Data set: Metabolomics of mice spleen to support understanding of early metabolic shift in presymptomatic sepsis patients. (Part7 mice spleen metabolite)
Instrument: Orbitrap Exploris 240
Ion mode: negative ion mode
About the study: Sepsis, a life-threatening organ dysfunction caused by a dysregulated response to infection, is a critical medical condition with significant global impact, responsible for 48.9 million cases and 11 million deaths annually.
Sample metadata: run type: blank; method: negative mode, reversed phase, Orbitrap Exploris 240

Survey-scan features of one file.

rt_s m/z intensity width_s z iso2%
529 469.264 1.2e5 4 - -
529 715.201 1.1e5 4 - -
529 91.514 1.1e5 3 - -
529 523.288 1.1e5 3 - -
529 677.239 1.0e5 4 - -
529 687.194 1.0e5 3 - -
529 118.993 9.9e4 14 - -
530 609.251 1.8e5 4 1 -
530 624.216 1.6e5 5 - -
530 265.148 1.5e5 5 - -
530 549.201 1.2e5 5 - -
530 390.906 1.1e5 9 - -
530 793.135 1.1e5 5 - -
530 393.250 1.3e5 3 - -
530 692.204 1.0e5 5 - -
531 446.161 1.7e5 3 - -
532 309.174 2.8e6 4 1 2
532 436.132 1.3e5 4 - -
536 532.020 1.5e6 3 1 24
536 125.873 1.3e6 20 1 -
536 521.991 6.3e5 3 1 57
536 544.998 1.6e5 3 - -
536 223.901 9.9e4 22 - -
537 457.099 1.1e5 7 1 -
538 311.169 4.1e6 6 1 4
538 379.156 2.9e5 7 1 -
538 396.146 1.1e5 6 - -
539 447.144 1.1e5 6 - -
542 219.951 1.0e5 11 - -
543 408.101 1.9e5 3 1 31
543 418.130 1.3e5 3 - -
543 398.072 1.2e5 3 - -
544 353.200 2.0e6 3 1 4
545 495.116 2.7e5 5 1 39
545 482.138 1.3e5 5 - -
545 436.132 8.2e5 4 1 31
545 446.161 6.6e5 5 1 -
545 472.109 5.0e5 4 1 53
545 393.249 4.0e5 5 1 -
545 459.139 2.3e5 4 1 -
545 514.148 1.2e5 5 - -
549 443.332 1.4e5 4 1 -
551 421.227 4.0e6 4 1 3
551 489.214 1.9e5 4 - -
551 557.202 1.1e5 4 - -
551 506.204 1.1e5 4 - -
552 397.227 1.1e6 4 1 -
552 219.951 1.0e5 5 - -
556 398.072 5.7e5 3 1 58
556 709.991 1.8e5 3 1 -
556 421.079 1.5e5 3 - -
556 373.204 1.3e5 3 - -
556 699.962 1.1e5 3 - -
556 480.103 1.1e5 4 - -
557 408.101 3.3e5 4 1 35
557 418.130 1.0e5 3 - -
557 441.253 7.0e5 4 1 -
558 219.951 1.0e5 7 - -
558 223.901 1.1e5 8 - -
562 485.279 5.0e5 4 1 -
564 223.901 1.0e5 5 - -
565 219.951 1.1e5 10 - -
566 293.179 1.9e6 4 1 4
566 529.306 3.3e5 4 1 -
566 361.167 1.0e5 4 - -
566 133.907 1.5e5 41 - -
567 325.184 4.5e6 7 1 4
568 393.172 2.6e5 7 1 -
568 461.159 1.2e5 7 - -
568 223.901 1.1e5 3 - -
570 573.332 2.1e5 4 1 -
571 223.901 1.0e5 10 - -
573 617.358 1.2e5 4 - -
579 462.878 1.0e5 50 - -
587 100.934 2.0e6 24 - -
587 223.901 1.0e5 3 - -
593 223.901 1.3e5 5 - -
597 135.902 2.4e6 76 - -
597 337.206 7.0e5 4 1 -
599 606.039 4.4e5 4 1 24
599 596.010 2.2e5 3 - -
599 598.007 1.2e5 3 - -
601 102.949 4.1e5 49 - -
602 223.901 1.2e5 9 - -
603 339.200 1.9e6 7 1 4
603 328.098 3.1e5 4 1 -
603 407.187 1.3e5 6 1 -
605 223.901 9.9e4 4 - -
609 135.902 2.3e6 6 - -
610 223.901 1.3e5 14 - -
616 381.232 4.1e5 5 1 -
616 135.902 2.5e6 12 - -
620 223.901 1.3e5 15 - -
622 102.949 4.1e5 126 - -
623 112.986 2.5e6 14 - -
624 219.951 1.3e5 52 - -
626 135.902 2.5e6 10 1 1
628 425.258 3.0e5 4 1 -
632 112.986 2.6e6 38 - -
636 100.934 1.9e6 94 - -
636 469.284 1.6e5 5 1 -
636 125.873 1.5e6 89 - -
636 133.907 1.9e5 200 - -
636 219.951 1.1e5 7 - -
639 529.803 5.1e5 3 - -
639 515.823 1.5e5 4 - -
639 219.951 1.2e5 7 - -
639 338.874 1.1e5 3 - -
640 223.901 1.1e5 7 - -
642 223.901 1.2e5 9 - -
643 513.310 1.1e5 5 - -
645 219.951 1.0e5 4 - -
649 529.803 2.8e5 4 - -
649 515.823 1.3e5 3 - -
652 223.901 1.1e5 4 - -
653 219.951 1.2e5 11 - -
659 223.901 1.1e5 7 - -
662 223.901 1.1e5 5 - -
666 125.873 1.5e6 37 - -
668 112.986 2.7e6 65 - -
668 219.951 1.1e5 5 - -
669 223.901 1.5e5 13 - -
670 219.951 1.2e5 4 - -
681 223.901 1.1e5 4 - -
686 219.951 1.2e5 15 - -
687 223.901 1.2e5 10 - -
690 125.873 1.3e6 11 - -
690 219.951 1.2e5 3 - -
695 223.901 1.1e5 3 - -
695 219.951 1.3e5 22 - -
696 223.901 1.1e5 5 - -
702 223.901 1.1e5 7 - -
706 680.058 1.1e5 5 1 46
714 100.934 9.7e5 15 - -
714 223.901 1.3e5 12 - -
716 135.902 2.8e6 91 - -
716 219.951 1.1e5 11 - -
720 223.901 1.1e5 5 - -
724 219.951 1.4e5 19 - -
728 223.901 1.2e5 10 - -
732 125.873 1.5e6 41 - -
735 125.873 1.4e6 12 - -
735 223.901 1.2e5 9 - -
735 219.951 1.2e5 10 - -
752 223.901 1.5e5 26 - -
753 219.951 1.2e5 20 - -
758 686.752 9.9e4 43 - -
760 112.986 2.5e6 38 - -
764 219.951 1.3e5 7 - -
765 223.902 1.2e5 6 - -
770 223.901 1.3e5 7 - -
771 68.996 1.2e6 46 - -
776 219.951 1.2e5 9 - -
782 219.951 1.3e5 11 - -
782 454.135 1.2e5 7 - -
784 112.986 2.5e6 34 - -
787 223.901 1.3e5 18 - -
787 102.949 4.1e5 61 - -
793 219.951 1.1e5 3 - -
795 219.951 1.1e5 5 - -
799 223.901 1.4e5 9 - -
800 219.950 1.3e5 9 - -
805 223.901 1.3e5 5 - -
806 125.873 1.5e6 110 - -
807 68.996 1.1e6 3 - -
814 223.901 1.1e5 11 - -
816 219.951 1.2e5 19 - -
820 223.901 1.2e5 7 - -
824 219.951 1.1e5 5 - -
826 223.901 1.1e5 4 - -
830 112.986 2.6e6 31 - -
830 223.901 1.2e5 5 - -
834 219.951 1.3e5 12 - -
835 223.901 1.3e5 6 - -
841 219.951 1.3e5 14 - -
842 223.901 1.4e5 7 - -
847 135.902 2.8e6 140 - -
847 200.859 1.1e5 3 - -
847 223.902 1.4e5 8 - -
852 223.901 1.2e5 12 - -
853 219.951 1.3e5 11 - -
862 219.951 1.1e5 3 - -
864 219.951 1.2e5 3 - -
866 112.986 3.1e6 64 - -
866 464.164 2.1e5 14 - -
866 450.184 1.3e5 12 1 40
867 412.192 5.8e5 12 1 -
867 474.193 3.3e5 12 - -
867 460.213 1.6e5 13 - -
868 454.135 1.5e5 13 - -
868 132.868 3.1e5 7 - -
868 425.170 1.1e5 14 1 -
869 223.902 1.3e5 12 - -
872 132.868 2.8e5 22 - -
882 135.902 2.8e6 26 - -
887 223.902 1.3e5 18 - -
